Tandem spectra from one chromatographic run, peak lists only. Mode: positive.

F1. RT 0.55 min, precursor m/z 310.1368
#Peak m/z;height
310.137;999
294.116;54
293.110;415
288.930;53
183.084;59
182.079;967

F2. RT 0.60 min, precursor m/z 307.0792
#Peak m/z;height
307.078;999
285.914;67
211.082;48
199.009;51
172.822;56
136.063;58
135.083;49
121.029;54
96.094;52

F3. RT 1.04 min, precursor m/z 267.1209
#Peak m/z;height
267.120;999
244.889;195
238.920;66
227.026;62
220.909;166
191.074;56
139.905;59
136.063;77
84.960;184
81.020;49

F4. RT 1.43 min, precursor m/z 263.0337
#Peak m/z;height
259.035;64
258.028;927
240.018;999
232.053;167
231.021;142
230.034;241
223.098;131
213.007;407
212.025;87
187.078;63

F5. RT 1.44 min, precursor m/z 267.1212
#Peak m/z;height
267.120;911
246.038;155
221.036;61
220.908;59
202.047;57
163.077;52
145.088;128
136.064;135
101.060;999
84.961;62

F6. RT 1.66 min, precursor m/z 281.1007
#Peak m/z;height
281.104;999
265.108;78
263.094;79
259.053;70
241.040;106
234.965;65
206.058;71
177.093;87
89.060;176
84.960;88

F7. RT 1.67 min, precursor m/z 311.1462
#Peak m/z;height
311.146;999
293.139;109
288.933;231
266.911;223
249.115;65
248.905;247
220.908;70
192.913;64
103.040;141
84.961;126

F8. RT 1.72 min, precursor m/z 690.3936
#Peak m/z;height
690.393;999
288.155;220
270.144;351
260.160;687
243.174;112
243.134;359
211.071;217
193.061;178
100.076;382
100.040;105

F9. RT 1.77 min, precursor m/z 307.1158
#Peak m/z;height
291.089;778
289.109;999
263.099;924
243.019;824
215.109;730
192.873;857
189.092;710
173.098;801
173.061;799
84.961;830

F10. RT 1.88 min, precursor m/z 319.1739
#Peak m/z;height
319.173;999
314.885;17
295.878;19
267.886;20
239.130;19
151.077;19
132.102;24
99.045;17
86.097;30
84.960;19

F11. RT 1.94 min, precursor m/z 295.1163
#Peak m/z;height
295.120;296
279.126;156
277.109;96
250.939;692
232.928;999
222.945;84
214.921;124
204.933;207
176.941;125
84.961;184

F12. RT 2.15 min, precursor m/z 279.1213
#Peak m/z;height
279.125;999
263.131;101
261.114;75
235.137;73
235.099;69
228.915;77
221.083;80
200.922;86
187.114;46
149.025;111

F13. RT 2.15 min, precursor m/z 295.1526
#Peak m/z;height
295.156;929
279.126;114
277.111;114
250.939;692
232.928;999
222.947;130
214.921;123
204.933;311
176.941;139
84.960;213

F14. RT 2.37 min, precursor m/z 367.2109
#Peak m/z;height
367.216;999
351.221;28
349.166;45
333.140;49
303.129;34
287.132;41
215.110;37
165.093;27
109.066;29
99.045;29

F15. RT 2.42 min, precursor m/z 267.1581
#Peak m/z;height
267.161;999
249.149;157
231.138;124
205.123;118
191.107;128
189.127;125
149.098;150
133.103;118
121.101;113
99.044;190

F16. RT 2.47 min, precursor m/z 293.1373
#Peak m/z;height
293.141;999
275.131;132
247.135;88
203.109;168
187.113;97
173.099;119
161.098;111
145.103;114
99.045;71
95.086;108

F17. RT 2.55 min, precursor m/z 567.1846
#Peak m/z;height
567.185;999
409.171;28
281.014;25
175.039;164
146.117;29
140.070;59
101.040;25
90.090;28

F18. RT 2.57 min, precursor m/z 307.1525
#Peak m/z;height
307.156;999
291.162;44
291.127;82
289.147;94
261.114;71
245.119;75
229.125;44
217.125;44
203.109;65
145.102;72

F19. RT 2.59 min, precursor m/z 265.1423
#Peak m/z;height
265.141;999
249.150;149
249.112;155
247.133;139
221.121;133
219.142;131
203.110;123
175.112;135
161.096;145
145.103;122

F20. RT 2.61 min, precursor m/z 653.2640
#Peak m/z;height
653.263;999
550.227;38
549.225;135
431.196;25
361.149;32
279.120;19
169.811;23
133.089;19
123.133;20
89.061;18

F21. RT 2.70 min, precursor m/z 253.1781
#Peak m/z;height
253.177;999
237.150;88
219.142;94
173.135;105
167.143;77
156.102;77
133.102;78
121.101;87
107.086;109
95.086;98

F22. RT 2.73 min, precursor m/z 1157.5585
#Peak m/z;height
473.277;208
472.277;999
454.266;448
373.215;132
355.197;347
284.165;126
272.164;144
201.126;117
173.130;171
173.094;153

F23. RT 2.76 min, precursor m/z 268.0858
#Peak m/z;height
263.080;496
251.128;66
249.148;69
246.073;125
245.070;999
228.063;66
227.059;476
209.120;106
105.034;72
93.070;63

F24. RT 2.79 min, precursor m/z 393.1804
#Peak m/z;height
348.178;204
347.174;999
307.143;119
289.132;164
249.101;215
231.090;86
191.059;207
178.063;113
151.039;244
149.023;79

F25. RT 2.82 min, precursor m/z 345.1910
#Peak m/z;height
345.189;999
329.196;31
274.170;75
273.167;498
273.139;22

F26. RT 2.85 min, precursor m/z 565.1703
#Peak m/z;height
565.169;846
535.170;109
176.042;97
175.037;999
89.061;88

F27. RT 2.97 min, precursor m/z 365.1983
#Peak m/z;height
365.194;999
349.206;24
347.154;24
331.158;24
285.151;14
221.132;14
133.102;13
99.045;14
95.050;14
90.977;14

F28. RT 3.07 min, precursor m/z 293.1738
#Peak m/z;height
293.177;523
277.147;88
275.169;68
109.102;63
107.087;64
101.060;999
99.045;71
97.066;69
95.087;90
81.071;80

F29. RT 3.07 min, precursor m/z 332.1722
#Peak m/z;height
332.177;186
315.163;117
269.158;52
174.057;102
157.109;999
137.061;49
124.113;89
118.087;48
107.087;98
81.071;102

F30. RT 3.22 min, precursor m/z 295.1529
#Peak m/z;height
295.156;155
250.939;649
232.928;999
222.944;123
214.918;112
204.933;201
176.938;161
158.928;90
120.081;149
84.960;163

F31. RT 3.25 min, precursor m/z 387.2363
#Peak m/z;height
387.236;999
133.087;6
89.060;8
86.097;8

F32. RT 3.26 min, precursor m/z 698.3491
#Peak m/z;height
698.347;999
466.199;8
443.414;10
425.687;10
397.175;15
396.163;178
341.946;9
325.179;16
213.228;9
144.103;10

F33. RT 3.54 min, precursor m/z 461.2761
#Peak m/z;height
461.273;999
390.254;172
389.251;855
133.066;64

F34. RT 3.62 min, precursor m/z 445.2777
#Peak m/z;height
445.277;999

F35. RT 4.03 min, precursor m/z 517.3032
#Peak m/z;height
517.299;999
447.293;144
446.279;219
445.277;815
445.217;41
121.102;59
119.087;50
95.086;47

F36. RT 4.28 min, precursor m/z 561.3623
#Peak m/z;height
561.362;999
107.086;6

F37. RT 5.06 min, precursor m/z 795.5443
#Peak m/z;height
795.544;999
184.074;5

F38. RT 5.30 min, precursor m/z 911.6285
#Peak m/z;height
911.629;999
184.075;9
109.102;6
107.086;6
95.086;11
89.061;7

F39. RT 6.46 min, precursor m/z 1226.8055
#Peak m/z;height
260.172;167
259.169;999
219.174;76
203.107;142

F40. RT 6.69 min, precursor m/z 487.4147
#Peak m/z;height
487.413;999
447.327;14
261.947;12
205.089;65
203.109;17
177.093;12
175.076;13
165.093;15
117.851;10
80.051;8

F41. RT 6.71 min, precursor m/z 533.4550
#Peak m/z;height
533.454;999
105.002;13

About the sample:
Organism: Zea mays with Bacillus subtilis
Acquired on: Q-Exactive
Preparation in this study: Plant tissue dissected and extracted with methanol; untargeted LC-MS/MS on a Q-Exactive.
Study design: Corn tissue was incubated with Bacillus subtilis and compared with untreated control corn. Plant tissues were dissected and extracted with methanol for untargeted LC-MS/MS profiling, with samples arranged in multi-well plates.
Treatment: Bacillus subtilis inoculation
Extract: methanol
Material: corn plant tissue
Dataset: Corn-Bacillus Interaction V
Keywords: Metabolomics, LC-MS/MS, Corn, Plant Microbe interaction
